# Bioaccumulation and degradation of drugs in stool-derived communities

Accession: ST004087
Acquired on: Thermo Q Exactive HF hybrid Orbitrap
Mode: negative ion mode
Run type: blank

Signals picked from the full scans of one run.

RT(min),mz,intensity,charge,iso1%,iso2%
0.41,457.2447,9.3e4,-,-,-
0.42,349.1510,2.7e5,-,-,-
0.42,101.0235,2.6e5,-,-,-
0.42,111.0443,2.5e5,-,-,-
0.42,301.2021,2.4e5,-,-,-
0.42,431.1932,2.4e5,-,-,-
0.42,401.2183,2.4e5,-,-,-
0.42,185.1179,2.4e5,-,-,-
0.42,241.0719,2.4e5,-,-,-
0.42,125.0964,2.4e5,-,-,-
0.42,477.2349,2.4e5,-,-,-
0.42,403.1611,2.3e5,-,-,-
0.42,183.1022,2.2e5,-,-,-
0.42,371.2077,2.2e5,-,-,-
0.42,199.0609,2.2e5,-,-,-
0.42,355.2130,2.2e5,-,-,-
0.42,271.0826,2.1e5,-,-,-
0.42,385.1870,2.1e5,-,-,-
0.42,275.1503,2.1e5,-,-,-
0.42,305.0231,2.1e5,-,-,-
0.42,359.2077,2.1e5,-,-,-
0.42,447.2240,2.1e5,-,-,-
0.42,329.1243,2.0e5,-,-,-
0.42,341.2699,2.0e5,-,-,-
0.42,359.1352,2.0e5,-,-,-
0.42,259.0824,2.0e5,-,-,-
0.42,291.0076,2.0e5,-,-,-
0.42,226.9946,1.9e5,-,-,-
0.42,311.1504,1.9e5,-,-,-
0.42,329.1971,1.9e5,-,-,-
0.42,475.2187,1.9e5,-,-,-
0.42,153.0551,1.8e5,-,-,-
0.42,389.1457,1.8e5,-,-,-
0.42,407.1932,1.8e5,-,-,-
0.42,137.0601,1.8e5,-,-,-
0.42,287.0326,1.7e5,-,-,-
0.42,501.2700,1.7e5,-,-,-
0.42,323.0139,1.7e5,-,-,-
0.42,333.0183,1.7e5,-,-,-
0.42,111.0077,1.7e5,-,-,-
0.42,315.0274,1.6e5,-,-,-
0.42,165.0189,1.6e5,-,-,-
0.42,225.1494,1.6e5,-,-,-
0.42,345.1922,1.6e5,-,-,-
0.42,301.0930,1.6e5,-,-,-
0.42,167.0707,1.6e5,-,-,-
0.42,277.1295,1.5e5,-,-,-
0.42,341.1243,1.5e5,-,-,-
0.42,445.2448,1.5e5,-,-,-
0.42,435.2239,1.5e5,-,-,-
0.42,389.2188,1.5e5,-,-,-
0.42,403.2343,1.5e5,-,-,-
0.42,141.0161,1.4e5,-,-,-
0.42,447.1877,1.3e5,-,-,-
0.42,73.0285,1.3e5,-,-,-
0.42,385.1506,1.3e5,-,-,-
0.42,461.2033,1.3e5,-,-,-
0.42,433.1723,1.3e5,-,-,-
0.42,357.1186,1.3e5,-,-,-
0.42,139.0393,1.3e5,-,-,-
0.42,399.1663,1.3e5,-,-,-
0.42,315.2178,1.3e5,-,-,-
0.42,489.2353,1.3e5,-,-,-
0.42,303.0276,1.3e5,-,-,-
0.42,489.2712,1.2e5,-,-,-
0.42,347.0336,1.2e5,-,-,-
0.42,429.1768,1.2e5,-,-,-
0.42,97.0287,1.2e5,-,-,-
0.42,95.0494,1.2e5,-,-,-
0.42,319.0025,1.2e5,-,-,-
0.42,417.2498,1.1e5,-,-,-
0.42,249.0192,1.1e5,-,-,-
0.42,433.2446,1.0e5,-,-,-
0.42,503.2497,9.8e4,-,-,-
0.42,475.2553,9.4e4,-,-,-
0.42,353.0246,9.2e4,-,-,-
0.42,325.1846,2.6e5,-,-,-
0.42,239.0147,2.3e5,-,-,-
0.42,387.1283,2.2e5,-,-,-
0.42,483.1031,2.2e5,-,-,-
0.42,224.8033,2.1e5,-,-,-
0.42,377.1822,2.1e5,-,-,-
0.42,349.1870,1.9e5,-,-,-
0.42,299.0163,1.9e5,-,-,-
0.42,299.0773,1.9e5,-,-,-
0.42,291.1087,1.9e5,-,-,-
0.42,289.0931,1.8e5,-,-,-
0.42,207.0083,1.8e5,-,-,-
0.42,393.1772,1.8e5,-,-,-
0.42,301.0119,1.8e5,-,-,-
0.42,405.2137,1.8e5,-,-,-
0.42,188.9974,1.7e5,-,-,-
0.42,173.0225,1.7e5,-,-,-
0.42,333.1922,1.7e5,-,-,-
0.42,321.1557,1.6e5,-,-,-
0.42,205.0715,1.6e5,-,-,-
0.42,267.0099,1.6e5,-,-,-
0.42,271.0214,1.5e5,-,-,-
0.42,331.0226,1.5e5,-,-,-
0.42,331.1031,1.5e5,-,-,-
0.42,211.0608,1.4e5,-,-,-
0.42,319.2312,1.4e5,-,-,-
0.42,189.0176,1.3e5,-,-,-
0.42,204.9927,1.3e5,-,-,-
0.42,319.1037,1.3e5,-,-,-
0.42,321.0181,1.3e5,-,-,-
0.42,339.2001,1.3e5,-,-,-
0.42,251.0150,1.2e5,-,-,-
0.42,351.0088,1.2e5,-,-,-
0.42,269.0057,1.2e5,-,-,-
0.42,281.0256,1.1e5,-,-,-
0.42,313.0319,1.1e5,-,-,-
0.42,236.9992,1.0e5,-,-,-
0.42,286.9963,9.9e4,-,-,-
0.42,339.0087,9.3e4,-,-,-
0.42,365.0243,8.7e4,-,-,-
0.44,190.8791,7.6e4,-,-,-
0.45,350.1096,1.4e5,-,-,-
0.45,129.9356,7.4e4,-,-,-
0.45,323.0905,6.3e4,-,-,-
0.45,113.0236,2.0e5,-,-,-
0.45,255.8222,1.6e5,-,-,-
0.45,136.8623,8.9e4,-,-,-
0.45,340.8360,7.5e4,-,-,-
0.45,110.9749,7.0e4,-,-,-
0.45,191.8547,5.9e4,-,-,-
0.45,153.0299,5.7e4,-,-,-
0.46,180.8991,2.2e5,-,-,-
0.46,248.9219,1.5e5,-,-,-
0.46,349.8673,1.4e5,-,-,-
0.46,136.9091,1.3e5,-,-,-
0.46,216.8768,1.3e5,-,-,-
0.46,219.0872,1.3e5,-,-,-
0.46,363.8763,1.0e5,-,-,-
0.46,197.8894,9.2e4,-,-,-
0.46,163.9282,9.2e4,-,-,-
0.46,146.9653,9.0e4,-,-,-
0.46,241.8990,8.7e4,-,-,-
0.46,190.9762,7.8e4,-,-,-
0.46,123.9013,7.7e4,-,-,-
0.46,233.9706,6.7e4,-,-,-
0.46,139.0142,6.5e4,-,-,-
0.46,103.9194,5.8e4,-,-,-
0.46,405.0176,4.7e4,-,-,-
0.46,360.8813,3.8e4,-,-,-
0.47,115.0028,1.2e5,-,-,-
0.47,276.0178,1.0e5,-,-,-
0.47,82.9533,9.4e4,-,-,-
0.47,253.0849,7.8e4,-,-,-
0.47,135.0099,7.1e4,-,-,-
0.47,339.8383,6.5e4,-,-,-
0.47,221.9027,6.4e4,-,-,-
0.47,146.9704,6.3e4,-,-,-
0.47,390.8706,6.0e4,-,-,-
0.47,114.9333,5.9e4,-,-,-
0.47,96.0082,5.2e4,-,-,-
0.47,128.0610,4.4e4,-,-,-
0.47,165.0220,4.1e4,-,-,-
0.47,256.1323,2.0e5,-,-,-
0.47,318.1244,1.8e5,-,-,-
0.47,257.1243,1.1e5,-,-,-
0.47,117.9279,1.0e5,-,-,-
0.47,352.1254,9.2e4,-,-,-
0.47,165.0745,7.6e4,-,-,-
0.47,191.9279,6.8e4,-,-,-
0.47,114.0552,6.5e4,-,-,-
0.47,207.1388,5.6e4,-,-,-
0.47,287.0135,5.3e4,-,-,-
0.47,262.0022,5.2e4,-,-,-
0.47,271.0015,4.7e4,-,-,-
0.47,317.0231,4.7e4,-,-,-
0.47,233.0042,4.6e4,-,-,-
0.47,264.9918,4.5e4,-,-,-
0.48,347.0070,2.5e5,-,-,-
0.48,181.0866,2.3e5,-,-,-
0.48,231.1237,2.0e5,-,-,-
0.48,197.0451,1.3e5,-,-,-
0.48,109.0650,1.1e5,-,-,-
0.48,303.0078,6.9e4,-,-,-
0.48,253.0106,6.5e4,-,-,-
0.48,72.9922,5.4e4,-,-,-
0.48,109.0287,5.2e4,-,-,-
0.48,447.0277,4.8e4,-,-,-
0.48,351.0451,4.8e4,-,-,-
0.48,186.9335,4.5e4,-,-,-
0.48,431.1927,4.5e4,-,-,-
0.48,190.9931,4.2e4,-,-,-
0.48,367.0036,4.0e4,-,-,-
0.49,148.0430,2.1e5,-,-,-
0.49,260.9705,1.1e5,-,-,-
0.49,187.0183,6.4e4,-,-,-
0.49,316.1485,5.4e4,-,-,-
0.49,233.9358,4.9e4,-,-,-
0.49,288.1173,4.7e4,-,-,-
0.49,335.0145,4.7e4,-,-,-
0.49,401.0425,4.3e4,-,-,-
0.50,272.9706,1.4e5,-,-,-
0.50,167.0708,1.2e5,-,-,-
0.50,123.0807,8.4e4,-,-,-
0.50,321.8723,6.5e4,-,-,-
0.50,302.9810,2.0e5,-,-,-
0.50,111.0807,1.8e5,-,-,-
0.50,95.0494,1.4e5,-,-,-
0.50,387.1280,6.2e4,-,-,-
0.50,272.1225,4.9e4,-,-,-
0.51,83.0493,2.4e5,-,-,-
0.51,111.0443,2.0e5,-,-,-
0.51,315.0344,1.9e5,-,-,-
0.51,315.2177,1.1e5,-,-,-
0.51,125.0236,8.8e4,-,-,-
0.51,95.0242,8.3e4,-,-,-
0.51,297.1531,6.0e4,-,-,-
0.51,343.1022,4.6e4,-,-,-
0.51,303.1813,4.3e4,-,-,-
0.52,299.9191,2.0e5,-,-,-
0.52,155.0344,1.6e5,-,-,-
0.52,101.9329,6.7e4,-,-,-
0.52,129.9356,6.0e4,-,-,-
0.52,145.9229,4.3e4,-,-,-
0.53,301.2022,1.6e5,-,-,-
0.53,301.0384,8.7e4,-,-,-
0.53,283.0818,7.4e4,-,-,-
0.53,287.1866,7.4e4,-,-,-
0.53,179.0344,6.0e4,-,-,-
0.53,91.0041,4.8e4,-,-,-
0.53,445.2086,4.5e4,-,-,-
0.53,177.0399,4.4e4,-,-,-
0.53,367.0212,4.3e4,-,-,-
0.53,217.0715,1.7e5,-,-,-
0.53,256.1125,1.6e5,-,-,-
0.53,303.9888,1.1e5,-,-,-
0.53,329.0858,9.7e4,-,-,-
0.53,389.1445,8.8e4,-,-,-
0.53,401.1064,7.8e4,-,-,-
0.53,295.0411,7.0e4,-,-,-
0.53,118.9918,5.1e4,-,-,-
0.54,227.0534,2.4e5,-,-,-
0.54,241.9887,1.8e5,-,-,-
0.54,171.0108,1.6e5,-,-,-
0.54,373.9949,1.6e5,-,-,-
0.54,216.9802,1.4e5,-,-,-
0.54,375.1296,1.2e5,-,-,-
0.54,372.0513,1.2e5,-,-,-
0.54,273.0593,1.2e5,-,-,-
0.54,241.9524,1.2e5,-,-,-
0.54,419.0652,1.1e5,-,-,-
0.54,447.0607,1.1e5,-,-,-
0.54,204.9721,1.0e5,-,-,-
0.54,403.1609,9.3e4,-,-,-
0.54,221.0665,9.0e4,-,-,-
0.54,341.1228,9.0e4,-,-,-
0.54,304.9964,7.6e4,-,-,-
0.54,315.0175,7.3e4,-,-,-
0.54,415.2011,6.7e4,-,-,-
0.54,301.0928,5.5e4,-,-,-
0.54,327.1084,4.8e4,-,-,-
0.54,136.0397,4.7e4,-,-,-
0.54,401.1818,4.7e4,-,-,-
0.54,265.0306,4.3e4,-,-,-
0.54,417.2128,4.0e4,-,-,-
0.54,377.1453,3.8e4,-,-,-
0.54,219.0085,3.4e4,-,-,-
0.55,299.9943,1.8e5,-,-,-
0.55,184.0657,1.0e5,-,-,-
0.55,244.1272,8.1e4,-,-,-
0.55,141.0162,8.0e4,-,-,-
0.55,353.9714,7.5e4,-,-,-
0.55,231.0681,7.2e4,-,-,-
0.55,284.9391,7.0e4,-,-,-
0.55,285.0170,6.6e4,-,-,-
0.55,447.1870,6.2e4,-,-,-
0.55,332.1809,5.4e4,-,-,-
0.55,427.0408,4.2e4,-,-,-
0.55,293.9601,4.0e4,-,-,-
0.55,387.0911,4.0e4,-,-,-
0.55,85.0286,2.1e5,-,-,-
0.55,140.9853,1.4e5,-,-,-
0.55,261.1345,1.3e5,-,-,-
0.55,301.0547,7.9e4,-,-,-
0.55,267.0875,7.5e4,-,-,-
0.55,265.0109,6.6e4,-,-,-
0.55,210.9996,6.3e4,-,-,-
0.55,429.0369,5.1e4,-,-,-
0.56,229.0717,2.1e5,-,-,-
0.56,259.1552,1.9e5,-,-,-
0.56,207.9308,1.7e5,-,-,-
0.56,203.1286,1.2e5,-,-,-
0.56,273.0074,1.1e5,-,-,-
0.56,71.0129,1.1e5,-,-,-
0.56,405.0174,3.9e4,-,-,-
0.56,327.9894,3.9e4,-,-,-
0.57,286.9863,2.1e5,-,-,-
0.57,259.0824,1.5e5,-,-,-
0.57,433.0485,3.6e4,-,-,-
0.57,345.0805,5.8e4,-,-,-
0.57,334.8636,4.9e4,-,-,-
0.57,207.0507,4.2e4,-,-,-
0.57,164.0159,3.6e4,-,-,-
0.57,183.0071,3.5e4,-,-,-
0.58,247.1188,2.1e5,-,-,-
0.58,331.0123,7.6e4,-,-,-
0.58,124.9543,4.5e4,-,-,-
0.58,112.0032,3.6e4,-,-,-
0.58,165.0000,3.6e4,-,-,-
0.58,110.0239,3.3e4,-,-,-
0.59,285.9087,8.4e4,-,-,-
0.60,202.9645,2.3e5,-,-,-
0.60,318.1244,1.8e5,-,-,-
0.60,401.0586,1.3e5,-,-,-
0.60,115.0756,1.1e5,-,-,-
0.60,248.9620,8.4e4,-,-,-
0.60,257.0667,8.3e4,-,-,-
0.60,404.9216,5.9e4,-,-,-
0.60,155.0119,5.1e4,-,-,-
0.60,175.0971,4.0e4,-,-,-
0.60,200.0924,2.9e4,-,-,-
0.60,118.0403,2.9e4,-,-,-
0.60,369.1215,1.7e5,-,-,-
0.60,308.0989,9.8e4,-,-,-
0.60,73.0286,7.5e4,-,-,-
0.60,348.8593,5.1e4,-,-,-
0.60,379.0400,5.0e4,-,-,-
0.60,171.0268,4.9e4,-,-,-
0.60,153.0299,4.8e4,-,-,-
0.60,343.0212,3.4e4,-,-,-
0.60,189.1129,3.1e4,-,-,-
0.61,140.9853,1.6e5,-,-,-
0.61,359.0963,1.3e5,-,-,-
0.61,112.0396,3.4e4,-,-,-
0.62,394.1734,1.1e5,-,-,-
0.62,445.1709,6.7e4,-,-,-
0.62,125.0237,6.0e4,-,-,-
0.62,109.0097,4.1e4,-,-,-
0.62,335.8912,8.1e4,-,-,-
0.62,229.0096,4.9e4,-,-,-
0.62,138.9061,4.6e4,-,-,-
0.62,326.8300,4.5e4,-,-,-
0.62,126.8803,4.3e4,-,-,-
0.62,186.9335,3.4e4,-,-,-
0.62,482.7890,2.9e4,-,-,-
0.63,180.8991,2.4e5,-,-,-
0.63,386.8415,2.2e5,-,-,-
0.63,113.0079,1.3e5,-,-,-
0.63,340.8357,1.1e5,-,-,-
0.63,182.8961,8.7e4,-,-,-
0.63,345.0281,7.6e4,-,-,-
0.63,91.0195,6.2e4,-,-,-
0.63,170.8703,6.1e4,-,-,-
0.63,301.0018,5.4e4,-,-,-
0.63,303.1450,4.8e4,-,-,-
0.63,384.8453,4.6e4,-,-,-
0.63,217.0127,4.1e4,-,-,-
0.63,313.0916,3.9e4,-,-,-
0.63,319.0209,3.6e4,-,-,-
0.63,330.8070,3.5e4,-,-,-
0.63,189.0401,3.0e4,-,-,-
0.64,137.0349,8.9e4,-,-,-
0.64,127.0505,5.0e4,-,-,-
0.64,219.8451,4.0e4,-,-,-
0.64,327.1085,3.5e4,-,-,-
0.64,317.0428,3.3e4,-,-,-
0.64,128.8773,3.0e4,-,-,-
0.64,337.8612,2.9e4,-,-,-
0.64,89.9248,2.9e4,-,-,-
0.64,131.0342,1.1e5,-,-,-
0.64,307.8561,9.7e4,-,-,-
0.64,388.8415,5.8e4,-,-,-
0.64,145.9301,4.9e4,-,-,-
0.64,376.8125,4.7e4,-,-,-
0.64,308.8640,4.3e4,-,-,-
0.64,110.9749,4.3e4,-,-,-
0.64,276.9652,3.7e4,-,-,-
0.64,401.0254,3.2e4,-,-,-
0.64,155.8735,3.0e4,-,-,-
0.65,258.9159,2.4e5,-,-,-
0.65,197.8894,1.3e5,-,-,-
0.65,190.9319,4.9e4,-,-,-
0.65,138.9868,4.8e4,-,-,-
0.65,83.0493,3.9e4,-,-,-
0.65,185.0025,3.5e4,-,-,-
0.66,140.9853,1.7e5,-,-,-
0.66,191.0557,8.8e4,-,-,-
0.66,233.9705,5.7e4,-,-,-
0.66,199.8865,4.7e4,-,-,-
0.66,94.9798,3.8e4,-,-,-
0.66,375.2750,3.7e4,-,-,-
0.66,581.5271,3.6e4,-,-,-
0.66,243.0063,3.4e4,-,-,-
0.66,114.9332,3.1e4,-,-,-
0.66,215.0510,2.3e4,-,-,-
0.66,136.9090,1.4e5,-,-,-
0.66,163.9282,1.1e5,-,-,-
0.66,103.9194,6.7e4,-,-,-
0.66,262.0021,5.6e4,-,-,-
0.66,315.8335,5.2e4,-,-,-
0.66,248.8871,5.0e4,-,-,-
0.66,172.8674,4.9e4,-,-,-
0.66,212.8843,4.6e4,-,-,-
0.66,366.8571,4.3e4,-,-,-
0.66,153.8994,4.2e4,-,-,-
